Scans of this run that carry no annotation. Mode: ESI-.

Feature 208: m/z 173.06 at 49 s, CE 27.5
strong (>30%): 172.97 130.99
medium (5-30%): 154.96
weak (<5%): 156.07 129.05 113.03

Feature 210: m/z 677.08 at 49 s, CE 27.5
strong (>30%): 503.03 341.10
medium (5-30%): 484.96 425.04 221.16
weak (<5%): 442.96 383.25 340.39 323.17 280.99 280.33 262.91

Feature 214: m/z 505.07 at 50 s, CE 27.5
strong (>30%): 425.91 342.02 340.99 324.16 178.93
medium (5-30%): 485.92 425.17 325.12 323.08 281.98 280.74 222.05 220.99 180.04 162.06 160.91
weak (<5%): 444.01 384.17

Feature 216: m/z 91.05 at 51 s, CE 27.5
strong (>30%): 91.03
medium (5-30%): 71.01 59.08
weak (<5%): 88.92

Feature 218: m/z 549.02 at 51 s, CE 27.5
strong (>30%): 503.16
medium (5-30%): 340.81
weak (<5%): 540.89

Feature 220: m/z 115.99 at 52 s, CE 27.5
strong (>30%): 116.06

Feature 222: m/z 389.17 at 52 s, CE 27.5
strong (>30%): 372.03 285.07 164.97
medium (5-30%): 328.03
weak (<5%): 373.05 345.10 329.05 286.12 166.03 122.04

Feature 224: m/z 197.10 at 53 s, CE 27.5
strong (>30%): 164.93 153.92
weak (<5%): 179.10 178.09 166.97 166.11 155.05 139.96 134.01 126.90 84.96

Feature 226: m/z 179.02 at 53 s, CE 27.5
strong (>30%): 178.99 135.96
weak (<5%): 160.97 150.99 143.06 137.08 134.83 89.04 76.98

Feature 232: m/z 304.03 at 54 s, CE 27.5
strong (>30%): 223.98
medium (5-30%): 225.06 222.01 149.01 109.93
weak (<5%): 286.03 260.01 206.05 180.02 178.03

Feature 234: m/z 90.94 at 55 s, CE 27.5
strong (>30%): 90.89
medium (5-30%): 70.94 58.95
weak (<5%): 89.00

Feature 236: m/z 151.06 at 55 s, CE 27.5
strong (>30%): 150.95
medium (5-30%): 107.91
weak (<5%): 74.01

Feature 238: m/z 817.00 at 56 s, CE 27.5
strong (>30%): 664.97 503.10
medium (5-30%): 604.94 587.21 545.26 424.87 341.05 323.16
weak (<5%): 646.99

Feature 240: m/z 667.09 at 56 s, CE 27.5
strong (>30%): 504.04 503.05 342.03 340.94
medium (5-30%): 606.02 605.10 588.03 587.07 546.27 426.01 424.87 324.16 323.08 221.11
weak (<5%): 545.21 384.11 383.14 280.96

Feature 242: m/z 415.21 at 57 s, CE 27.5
strong (>30%): 253.08 178.98
medium (5-30%): 263.12 262.04 234.98 221.02 160.89 143.01
weak (<5%): 397.30 355.80 354.78 340.91 323.03 280.78 254.21 149.04 131.15 119.06

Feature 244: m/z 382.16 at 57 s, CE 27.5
strong (>30%): 205.99
medium (5-30%): 364.10 266.10 250.11 207.08 134.06 115.04
weak (<5%): 338.25 268.11 267.16 251.20 232.17

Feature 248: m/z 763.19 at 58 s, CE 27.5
strong (>30%): 745.13 601.20 587.29 545.16 503.12 383.08 346.12 340.99
medium (5-30%): 703.60 665.27 586.66 546.25 438.16 424.87 323.20 281.03 221.15
weak (<5%): 342.01

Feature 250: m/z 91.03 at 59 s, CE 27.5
strong (>30%): 91.00
medium (5-30%): 70.95 59.00
weak (<5%): 88.92

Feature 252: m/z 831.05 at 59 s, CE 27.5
strong (>30%): 415.25

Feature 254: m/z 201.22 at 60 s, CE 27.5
strong (>30%): 155.97
weak (<5%): 183.01 156.98 114.03 113.20 74.04

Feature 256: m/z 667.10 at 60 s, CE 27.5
strong (>30%): 503.98 503.00 341.04
medium (5-30%): 606.02 604.86 588.11 587.06 486.23 485.15 444.01 442.97 425.88 425.07 384.20 383.05 342.00 323.10 220.98

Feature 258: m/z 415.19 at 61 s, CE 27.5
strong (>30%): 221.09 178.91
medium (5-30%): 340.85 323.10 280.69 262.91 253.09 235.12 160.86 143.03
weak (<5%): 311.06 250.68 184.97 180.07 149.03 131.02 124.90

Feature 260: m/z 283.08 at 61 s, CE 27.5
strong (>30%): 150.94
weak (<5%): 151.96

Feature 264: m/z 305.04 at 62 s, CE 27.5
strong (>30%): 110.91

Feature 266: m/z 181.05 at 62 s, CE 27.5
strong (>30%): 180.93 137.94
medium (5-30%): 139.04 137.06 121.92
weak (<5%): 153.01

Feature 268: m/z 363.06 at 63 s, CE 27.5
strong (>30%): 180.93

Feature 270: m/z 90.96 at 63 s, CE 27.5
strong (>30%): 90.95
medium (5-30%): 71.04 58.90
weak (<5%): 88.96

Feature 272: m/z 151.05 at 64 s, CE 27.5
strong (>30%): 150.90
medium (5-30%): 99.98 50.13
weak (<5%): 142.44 135.92

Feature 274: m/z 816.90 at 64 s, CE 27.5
strong (>30%): 665.15
medium (5-30%): 503.15
weak (<5%): 689.46 665.95 604.63 587.10 545.32 442.75 412.75 340.83 323.07

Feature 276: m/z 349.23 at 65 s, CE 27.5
strong (>30%): 259.06 187.05
weak (<5%): 331.23 313.11 301.22 289.14 229.03 145.04

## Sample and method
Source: Rattus norvegicus
Instrument: Thermo Q Exactive Orbitrap
Method: negative mode, reversed phase C18-PFP
Material: brain tissue
Sample: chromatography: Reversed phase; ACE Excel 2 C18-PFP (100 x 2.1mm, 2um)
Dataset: Cocaine administration and withdrawal
Accession: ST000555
